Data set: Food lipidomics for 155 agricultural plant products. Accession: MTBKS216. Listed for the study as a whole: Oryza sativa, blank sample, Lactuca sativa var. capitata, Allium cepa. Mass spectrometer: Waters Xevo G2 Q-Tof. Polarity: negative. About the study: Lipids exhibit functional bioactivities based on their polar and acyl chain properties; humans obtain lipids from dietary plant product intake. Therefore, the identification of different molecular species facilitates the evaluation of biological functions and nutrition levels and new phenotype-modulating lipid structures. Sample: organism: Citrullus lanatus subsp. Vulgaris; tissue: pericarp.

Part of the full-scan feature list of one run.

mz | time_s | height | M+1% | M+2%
189.857 | 757 | 2.4e2 | - | -
187.939 | 757 | 2.2e2 | - | -
199.808 | 757 | 1.9e2 | - | -
693.444 | 757 | 2.4e2 | - | -
146.965 | 757 | 6.1e2 | - | -
142.879 | 758 | 2.0e2 | - | -
669.459 | 758 | 3.8e2 | - | -
181.936 | 758 | 2.4e2 | - | -
670.448 | 759 | 1.7e2 | - | -
142.882 | 759 | 3.9e2 | - | -
106.038 | 759 | 1.8e2 | - | -
144.882 | 760 | 4.1e2 | - | -
121.043 | 760 | 1.9e2 | - | -
158.977 | 760 | 5.7e2 | - | -
134.035 | 760 | 2.6e2 | - | -
243.950 | 760 | 1.8e2 | - | -
219.846 | 760 | 2.5e2 | - | -
150.066 | 760 | 1.7e2 | - | -
218.876 | 761 | 2.0e2 | - | -
318.722 | 761 | 1.7e2 | - | -
671.463 | 761 | 6.3e2 | - | -
695.457 | 761 | 3.9e2 | - | -
107.025 | 761 | 2.4e2 | - | -
123.054 | 761 | 2.0e2 | - | -
243.897 | 762 | 4.1e2 | - | -
299.198 | 762 | 2.7e2 | - | -
148.052 | 762 | 1.9e2 | - | -
137.027 | 762 | 2.6e2 | - | -
672.472 | 763 | 2.2e2 | - | -
245.894 | 763 | 4.7e2 | - | -
693.452 | 763 | 4.5e2 | 37 | -
121.038 | 763 | 2.7e2 | - | -
669.447 | 764 | 4.8e2 | - | -
255.818 | 764 | 5.0e2 | - | -
106.037 | 764 | 2.5e2 | - | -
697.475 | 764 | 2.3e2 | - | -
693.435 | 765 | 2.3e2 | - | -
430.627 | 765 | 1.9e2 | - | -
219.843 | 765 | 5.4e2 | - | -
699.492 | 765 | 2.4e2 | - | -
